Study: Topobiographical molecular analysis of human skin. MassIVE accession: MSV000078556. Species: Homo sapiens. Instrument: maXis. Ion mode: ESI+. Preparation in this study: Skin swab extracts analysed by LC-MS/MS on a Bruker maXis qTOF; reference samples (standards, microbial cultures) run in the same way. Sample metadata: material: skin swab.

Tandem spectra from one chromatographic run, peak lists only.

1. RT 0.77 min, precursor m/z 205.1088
188.070;100
146.060;23
189.074;14
117.058;7
143.070;7
144.079;6
159.093;6
115.054;5

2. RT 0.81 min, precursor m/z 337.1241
229.089;100
294.876;85
319.088;85
186.077;77
335.212;77
146.062;73
188.070;73

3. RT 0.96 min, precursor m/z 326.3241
285.277;100
303.289;25
267.268;16
286.280;15
109.102;9
304.293;7
201.188;6
268.276;6
187.175;6
324.162;6
132.044;6
199.171;6
103.076;5
111.118;5

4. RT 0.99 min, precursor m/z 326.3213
285.278;100
303.289;26
286.282;22
267.264;14
268.270;8
304.292;8
149.118;7
227.078;7
123.121;6
138.134;6
240.969;6
243.234;6
274.020;6
121.082;6

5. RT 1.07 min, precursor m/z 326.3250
285.279;100
303.289;29
267.266;28
268.276;9
286.280;9
149.130;8
137.134;7
269.291;7
103.074;6
267.051;6
118.099;6
141.170;6
247.237;6
94.954;6

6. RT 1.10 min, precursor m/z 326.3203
285.280;100
303.289;38
286.280;21
304.293;13
267.266;11
268.271;10
139.109;8
109.102;7
95.063;7
120.883;7
181.155;6
97.101;6
131.109;6
137.135;6

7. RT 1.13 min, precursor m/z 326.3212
285.278;100
267.268;27
286.281;14
303.290;13
249.258;10
139.111;8
230.005;8
227.200;8
299.046;8
109.103;7
165.069;7
304.281;7
139.047;7
157.084;7

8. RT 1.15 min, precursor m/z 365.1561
244.109;100
205.097;72
239.035;69
250.075;69
277.122;66
346.024;66
188.069;62
183.103;59
232.072;59

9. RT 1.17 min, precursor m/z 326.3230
285.278;100
303.289;21
286.280;20
267.271;13
123.114;10
103.080;8
109.102;8
205.206;8
185.156;7
110.103;7
111.117;7
181.158;7
239.275;7
135.113;6

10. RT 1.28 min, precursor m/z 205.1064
188.071;100
146.060;28
159.090;14
115.054;13
189.073;12
142.064;10
170.061;9
132.080;8
143.074;8
118.065;8
117.058;7
147.062;6
144.081;6
130.064;4

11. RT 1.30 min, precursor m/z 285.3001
103.074;100
215.201;78
97.102;65
139.110;63
155.178;56
163.145;56
149.134;54
121.099;51
265.250;47
173.153;46
248.245;46
159.137;43
111.079;41
169.158;38

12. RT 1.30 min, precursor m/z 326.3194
285.278;100
267.268;42
286.280;33
303.284;23
249.252;10
113.135;9
268.271;9
109.102;9
201.176;9
324.183;9
97.103;8
101.061;8
111.081;8
193.975;8

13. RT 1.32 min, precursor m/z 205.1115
188.070;100
146.059;61
189.075;18
115.054;15
117.058;14
144.081;13
143.074;11
147.061;9
159.090;9
118.065;9
132.088;8
170.056;7
186.954;7
119.065;7

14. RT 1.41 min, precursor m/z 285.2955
215.197;100
103.072;81
139.110;50
149.130;50
131.110;46
121.100;45
125.092;45
95.087;42
117.091;41
159.142;41
247.245;41
131.977;36
162.903;35
242.184;35

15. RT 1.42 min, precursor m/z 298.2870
257.248;100
239.238;26
258.252;23
109.101;19
275.254;15
123.117;14
173.156;12
294.289;9
143.106;8
279.224;7
103.075;7
121.102;7
125.093;7
259.253;6

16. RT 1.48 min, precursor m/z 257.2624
103.076;100
117.092;83
219.209;75
159.139;61
187.168;60
109.100;59
239.149;55
153.129;54
163.076;46
121.101;44
205.176;44
107.086;43
133.084;31
173.153;31

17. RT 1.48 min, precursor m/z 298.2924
257.248;100
275.259;28
239.236;24
258.250;22
276.264;18
109.101;14
221.224;14
103.071;13
159.134;12
240.240;12
207.062;10
212.075;10
264.934;10
111.081;10

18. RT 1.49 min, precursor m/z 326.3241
285.278;100
303.289;22
267.268;21
286.282;21
265.243;10
151.151;10
268.272;8
145.118;7
110.103;6
95.086;6
116.070;6
191.179;6
287.279;6
123.116;5

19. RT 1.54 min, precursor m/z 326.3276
285.279;100
267.261;19
123.118;14
286.281;12
173.158;12
287.288;10
201.182;8
145.118;7
303.288;7
105.049;7
95.085;7
97.064;7
287.174;7
215.208;6

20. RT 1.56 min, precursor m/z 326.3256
285.278;100
286.283;36
303.289;26
267.265;15
109.099;13
123.118;10
95.084;9
304.290;9
307.117;7
268.276;7
260.195;6
241.219;6
153.164;6
168.144;6

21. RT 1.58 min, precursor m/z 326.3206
285.278;100
267.267;17
303.286;16
268.265;15
155.188;14
286.287;14
304.293;11
153.125;11
201.185;10
117.090;8
269.056;8
187.166;7
250.260;7
89.060;7

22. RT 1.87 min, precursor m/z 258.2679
239.145;100
133.086;59
111.081;39
135.120;37
111.119;36
173.153;35
256.237;27
103.073;26
125.097;25
128.148;25
136.990;25
233.215;25
241.158;25
117.069;24

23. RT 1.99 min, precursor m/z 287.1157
285.280;100
270.074;44
115.055;36
285.166;34
131.104;27
275.929;26
121.067;25
149.133;25
125.099;24
156.074;24
129.063;23
152.037;23
153.135;23
123.047;22

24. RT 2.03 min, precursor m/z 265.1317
130.049;100
147.077;30
136.076;23
131.053;17
129.065;14
248.092;12
91.054;9
137.129;9
101.073;7
190.069;7
221.098;7
239.063;7
219.066;7
197.128;7

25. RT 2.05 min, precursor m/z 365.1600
321.122;100
274.043;92
254.122;77
112.039;62
149.063;56
159.006;51
193.049;51
243.094;51
327.215;51
247.031;49
325.061;49
345.104;49
221.131;46

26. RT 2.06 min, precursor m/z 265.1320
130.050;100
147.077;25
129.066;15
136.077;13
131.055;11
91.054;9
137.081;7
123.118;5
166.088;4
219.118;4
102.061;4
139.111;4
247.104;4

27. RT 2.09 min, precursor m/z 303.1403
137.059;100
94.040;29
241.087;25
122.036;24
284.177;23
133.086;18
95.045;13
230.047;13
251.013;13
137.092;12
179.114;12
197.930;12
132.073;11
177.113;11

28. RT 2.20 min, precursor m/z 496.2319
185.080;100
137.059;27
153.054;22
197.078;17
318.123;15
154.060;14
209.084;14
186.088;13
312.113;13
287.133;13
281.101;11
181.059;11
141.028;9
351.098;9

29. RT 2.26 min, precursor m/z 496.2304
185.080;100
281.102;27
209.082;21
227.091;21
153.054;17
317.125;13
221.080;9
154.064;8
197.087;8
151.041;8
186.083;8
311.115;7
347.133;7
248.086;6

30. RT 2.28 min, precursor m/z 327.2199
133.086;100
177.112;64
285.279;34
239.148;13
286.283;12
283.177;10
267.268;9
221.137;7
303.292;7
268.268;5
178.113;5
285.181;5

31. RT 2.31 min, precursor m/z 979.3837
501.158;100
502.161;32
503.157;14
317.077;7
496.195;7
288.098;5
378.162;5
383.092;5
439.100;5
271.043;5
471.121;5
524.074;5
229.077;5
266.078;4

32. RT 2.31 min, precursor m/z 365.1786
122.038;100
152.059;96
286.056;92
171.038;84
234.005;84
112.992;80
129.061;80
167.070;80
216.002;80
241.003;80
251.079;80
288.115;80
362.750;80
162.064;76

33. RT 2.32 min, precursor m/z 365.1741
167.070;100
363.160;95
107.049;88
321.290;63
327.082;63
264.061;60
169.070;58
195.090;55
307.675;55
134.036;52
185.088;52
241.086;52
244.037;52
305.325;52

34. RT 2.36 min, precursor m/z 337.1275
335.197;100
221.111;95

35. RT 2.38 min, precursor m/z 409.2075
136.073;100
405.906;63
324.126;61
224.106;58
251.129;58
265.151;55
213.075;53
371.097;53
292.097;50

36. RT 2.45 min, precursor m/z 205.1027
187.096;100
162.059;49
141.091;35
124.956;33
164.031;33
203.065;33
124.992;32
149.095;32
183.076;32
100.997;29
180.094;28
188.043;28
119.004;27
137.957;27

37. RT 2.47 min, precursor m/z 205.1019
105.030;100
163.027;92
161.060;90
145.013;78
187.093;74
139.053;60
154.029;50
160.990;50
184.967;50
189.049;50
126.044;48
119.000;46
183.033;46
188.070;46

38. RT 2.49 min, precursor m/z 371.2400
133.086;100
177.113;45
221.134;22
134.088;21
327.195;18
178.116;11
283.175;10
328.122;8
130.063;7
219.125;7
95.086;7
121.060;7
231.113;7
369.197;7

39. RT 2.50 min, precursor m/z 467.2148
374.094;100
185.005;96
222.040;96
257.074;96
265.144;96
127.038;92
380.218;92
453.180;87
240.143;79
250.059;79
441.010;79

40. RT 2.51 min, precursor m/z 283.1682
227.071;100
251.088;83
281.135;78
159.134;74
265.138;71
139.110;49
191.175;48
121.064;45
253.080;45
260.090;39
197.064;36
267.126;36
143.109;35
157.099;35

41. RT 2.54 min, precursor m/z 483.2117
245.076;100
259.083;100
315.126;100
481.186;100
141.118;96
278.079;96
281.131;96
295.190;96
253.102;91
318.116;91
437.148;91
481.280;91
149.056;87
256.122;87

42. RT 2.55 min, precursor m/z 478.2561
115.039;100
295.103;67
133.050;64
149.062;64
397.130;57
245.114;52
277.089;52
191.105;47
215.101;47
263.130;47
257.109;44
149.095;43
203.099;41
255.121;36

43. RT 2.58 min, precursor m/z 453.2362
177.124;100
227.098;93
117.036;89
434.164;89
111.043;81
209.009;81
252.135;78
311.856;78
313.160;78
267.136;74
149.056;70
249.142;70
259.106;70
261.062;70

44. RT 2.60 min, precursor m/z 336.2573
217.143;100
109.101;22
199.132;17
200.132;12
303.082;12
301.071;11
120.085;11
215.129;11
334.217;11
188.119;10
285.112;10
157.071;10
273.895;10
279.122;10

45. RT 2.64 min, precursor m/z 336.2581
217.143;100
199.132;36
218.148;24
149.061;22
109.100;20
155.109;14
91.056;13
318.101;13
271.233;12
189.162;11
334.214;11
105.067;11
110.098;11
111.083;11

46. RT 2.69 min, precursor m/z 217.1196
173.081;100
155.069;91
111.043;33
199.098;29
101.057;20
156.074;16
195.084;16
91.054;12
144.076;12
116.062;10
112.081;10
129.056;10
136.063;10
156.056;10

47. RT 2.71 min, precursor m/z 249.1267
189.090;100
115.054;97
187.074;94
128.062;89
141.070;62
231.101;61
159.080;53
217.083;49
204.077;46
144.058;45
116.061;44
129.070;41
131.050;38
161.097;37

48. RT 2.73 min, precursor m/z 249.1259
187.074;100
189.093;88
221.116;88
128.062;86
159.080;85
161.096;71
115.051;62
129.067;55
219.098;44
216.078;43
144.056;42
131.087;40
143.060;37
234.088;37

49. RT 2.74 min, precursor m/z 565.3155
563.134;100
337.108;83
219.011;59
181.046;53
516.514;51
365.151;49
434.732;46
241.028;42
185.070;41
185.129;39
239.086;39
351.182;39
194.025;37
338.108;37

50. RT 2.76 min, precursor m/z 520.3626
503.306;100
504.308;32
177.110;21
219.100;19
221.142;13
415.254;12
459.282;12
489.499;12
265.156;10
279.106;10
133.086;9
463.510;8
319.070;8
276.077;7

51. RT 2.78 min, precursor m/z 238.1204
120.078;100
103.053;52
163.104;34
219.098;26
192.104;24
119.073;23
129.063;21
132.950;20
157.069;20
202.060;19
219.211;19
206.930;17
113.962;16
137.024;16

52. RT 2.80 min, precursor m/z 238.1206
120.080;100
192.103;60
121.084;20
166.086;15
193.105;15
99.042;15
219.106;11
185.040;11
209.046;10
220.110;9
228.082;9
197.115;8
104.054;7
222.117;7

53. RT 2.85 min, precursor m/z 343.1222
181.049;100
199.060;15
325.091;12
163.076;9
182.054;8
105.035;6
127.040;5
140.048;4
155.070;4

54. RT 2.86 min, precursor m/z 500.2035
181.049;100
343.102;31
199.060;13
344.104;11
182.054;10
283.153;10
325.091;7
326.108;6
498.593;6
262.812;5
497.298;5
200.059;5
239.091;5
370.098;5

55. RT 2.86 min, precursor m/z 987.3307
505.132;100
506.136;42
182.050;11
181.050;8
535.136;5
507.143;5
751.712;4

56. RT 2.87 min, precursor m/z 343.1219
181.049;100
163.075;59
105.033;20
325.097;19
164.080;13
199.062;11
341.197;9
341.170;6
127.035;6
127.074;5
182.050;5
270.091;5
311.098;5
143.097;5

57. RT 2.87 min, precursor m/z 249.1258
115.055;100
159.079;90
212.139;85
221.117;80
141.069;77
161.096;65
131.049;58
163.035;58
216.072;58
151.043;55
153.021;55
199.073;55
106.039;52
181.086;52

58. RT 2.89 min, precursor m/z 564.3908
547.332;100
133.086;92
548.335;67
177.113;44
561.155;17
303.116;14
549.341;14
125.054;13
454.077;13
221.139;12
239.095;12
219.125;12
364.076;12
366.139;12

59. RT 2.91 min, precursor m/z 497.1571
181.049;100
343.103;22
182.050;15
199.058;14
337.102;11
140.047;8
495.184;7
109.029;7
153.055;6
303.085;6
167.070;6
338.106;6
280.085;6
128.069;5

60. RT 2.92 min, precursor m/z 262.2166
182.107;100
260.149;20
227.161;14
235.062;13
154.074;12
209.152;10
127.111;8
143.105;6
183.111;5
210.158;5
247.128;5
151.110;5
129.022;5
163.028;5

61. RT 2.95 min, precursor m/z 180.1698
163.132;100
107.070;70
154.074;35
119.054;10
126.044;9
101.095;9
164.137;9
163.027;8
175.067;7
128.055;7
145.017;7
108.072;4
141.068;4
149.044;4

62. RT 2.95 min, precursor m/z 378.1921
235.062;100
217.052;82
334.143;54
191.035;34
218.055;32
190.027;25
128.997;22
305.139;22
335.148;22
248.071;19
376.165;19
132.956;18
215.058;17
114.947;16

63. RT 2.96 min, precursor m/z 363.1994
137.061;100
163.075;80
282.092;27
122.037;26
295.134;20
115.051;17
133.063;17
147.043;15
263.110;15
291.095;15
138.066;14
128.060;12
252.082;12
328.075;12

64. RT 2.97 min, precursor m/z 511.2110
267.156;100
268.160;34
181.049;32
171.062;9
182.055;9
249.148;8
343.106;8
433.208;8
219.110;7
158.998;6
269.160;6
119.050;6
120.049;6
184.084;6

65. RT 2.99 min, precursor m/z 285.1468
283.116;100
247.244;80
207.105;51
265.143;51
181.158;45
99.046;38
107.084;37
98.101;35
167.140;35
153.130;34
215.199;34
97.103;32
102.058;32
195.004;32

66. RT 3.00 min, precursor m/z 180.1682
163.133;100
107.070;42
147.043;35
164.135;23
161.059;16
154.075;14
169.099;10
101.043;8
123.081;8
136.051;8
156.036;8
105.073;8
108.074;8
121.972;8

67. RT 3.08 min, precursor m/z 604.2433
415.164;100
245.070;48
227.059;24
416.166;23
209.048;13
263.081;12
265.104;9
228.064;9
433.170;6
189.048;6
205.091;5
190.057;5
261.103;5
584.560;5

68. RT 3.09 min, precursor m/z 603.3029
415.165;100
245.068;52
263.078;36
227.057;25
416.170;19
209.045;17
600.645;13
264.080;10
246.077;9
352.881;9
401.122;9
269.089;8
337.108;8
183.032;8

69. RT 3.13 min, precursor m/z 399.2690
393.212;100
382.219;45
393.714;39
390.731;31
239.089;23
185.115;19
394.212;15
391.242;14
133.086;13
391.732;13
99.046;12
384.225;12
382.718;12
368.745;11

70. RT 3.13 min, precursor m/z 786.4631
181.045;100
310.159;75
324.119;72
141.090;69
239.983;69
129.072;67
293.175;67
411.279;67
323.174;64
463.120;64
125.059;61
330.109;61
347.142;61
133.062;58

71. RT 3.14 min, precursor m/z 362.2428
177.112;100
133.086;81
221.141;73
155.100;46
163.075;45
199.125;40
265.164;29
102.069;19
343.150;19
243.151;19
178.113;17
239.148;16
124.080;13
165.090;12

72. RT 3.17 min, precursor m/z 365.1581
177.109;100
133.087;68
290.139;65
122.066;62
326.239;62
124.082;57
205.124;57
211.066;57
217.105;57
252.170;57
183.108;54
256.077;54
271.093;54
293.120;54

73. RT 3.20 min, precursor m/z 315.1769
107.049;100
133.064;69
149.058;57
191.108;21
105.032;19
105.067;15
134.067;11
103.053;11
150.062;11
108.052;9
211.078;9
313.157;8
297.147;8
121.065;7

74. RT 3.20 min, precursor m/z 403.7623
395.228;100
392.750;38
395.730;35
133.085;30
384.237;21
393.249;18
185.115;16
396.231;16
384.738;15
401.263;13
177.112;11
178.115;11
188.102;11
381.700;10

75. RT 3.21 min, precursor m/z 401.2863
395.228;100
392.748;94
395.727;55
384.239;52
384.741;33
393.249;25
254.138;22
177.113;21
210.115;14
221.137;14
239.092;14
393.213;14
385.235;12
399.197;12

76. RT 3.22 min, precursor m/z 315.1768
107.049;100
133.064;60
149.059;33
105.071;16
134.066;15
297.152;10
191.109;8
108.053;7
177.088;7
281.173;6
237.115;5
132.062;5
178.075;5
277.182;5

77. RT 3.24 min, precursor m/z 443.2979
437.239;100
434.757;80
435.265;52
437.737;49
426.243;38
426.747;17
318.162;14
252.128;13
129.056;12
233.070;12
435.759;11
274.146;11
221.136;10
303.147;9

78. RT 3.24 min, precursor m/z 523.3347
181.050;100
343.100;33
199.059;27
185.084;22
325.094;11
459.474;10
154.056;10
285.163;8
360.218;8
147.946;8
167.063;8
182.051;8
365.132;8
138.027;8

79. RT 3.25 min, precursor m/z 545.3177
181.049;100
337.105;51
343.101;47
527.177;36
185.080;19
542.808;19
534.291;16
545.318;16
199.056;15
153.057;15
233.078;15
543.315;14
113.061;14
155.073;14

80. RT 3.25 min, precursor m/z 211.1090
149.060;100
105.034;30
150.062;14

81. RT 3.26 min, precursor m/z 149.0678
105.035;100
106.035;25
110.017;9
130.004;9
114.974;8
130.999;7

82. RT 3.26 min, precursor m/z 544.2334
181.050;100
343.103;30
337.107;25
185.080;23
182.053;16
199.060;13
153.054;9
154.059;8
325.093;8
133.084;7
344.106;7
338.096;6
233.077;6
183.056;5

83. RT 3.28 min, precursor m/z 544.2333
181.049;100
337.106;50
343.099;35
133.086;14
371.241;14
153.056;13
294.170;12
185.078;12
233.081;11
199.059;11
261.132;11
108.022;11
195.122;10
415.259;9

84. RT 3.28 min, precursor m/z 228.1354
149.059;100
105.033;22
150.062;14
186.960;9
109.103;8
106.035;8
209.157;7
101.938;5
207.984;5
111.083;5
215.027;5
123.079;5
167.104;4
208.130;4

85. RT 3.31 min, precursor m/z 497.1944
151.039;100
313.094;44
185.080;38
169.051;27
295.082;20
337.102;14
152.042;12
314.095;10
186.085;9
296.085;8
125.060;8
275.088;7
153.055;7
197.014;6

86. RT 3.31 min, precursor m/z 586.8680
584.356;100
578.320;88
578.824;83
576.341;66
584.860;49
575.837;33
585.358;32
393.214;28
133.088;25
567.829;23
579.334;23
389.144;22
305.161;21
567.339;21

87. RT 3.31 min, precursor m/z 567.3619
133.087;100
565.299;88
155.071;71
556.313;51
564.820;48
565.332;48
281.141;46
366.150;46
514.289;46
470.164;43
545.321;42
193.101;40
239.090;40
558.821;40

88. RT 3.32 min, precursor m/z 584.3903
576.343;100
578.320;81
181.049;59
575.846;58
305.159;57
578.820;42
437.234;32
579.326;29
133.086;28
366.143;28
337.202;27
393.207;27
261.132;25
525.289;23

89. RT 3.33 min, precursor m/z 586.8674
578.824;100
181.050;68
575.844;54
584.864;43
305.158;42
585.351;38
578.327;35
584.362;31
393.201;30
307.176;29
239.146;28
552.789;25
575.569;25
113.064;24

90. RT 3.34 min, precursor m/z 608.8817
606.373;100
600.333;89
598.357;66
600.835;60
606.873;60
607.368;45
597.854;35
589.347;20
437.236;19
598.867;18
481.263;17
217.103;17
601.340;16
589.840;16

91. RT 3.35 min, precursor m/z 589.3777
587.338;100
586.833;87
365.137;54
133.086;52
404.234;47
177.112;43
371.229;40
285.142;34
283.185;28
111.043;27
250.136;27
587.858;27
507.270;26
545.319;26
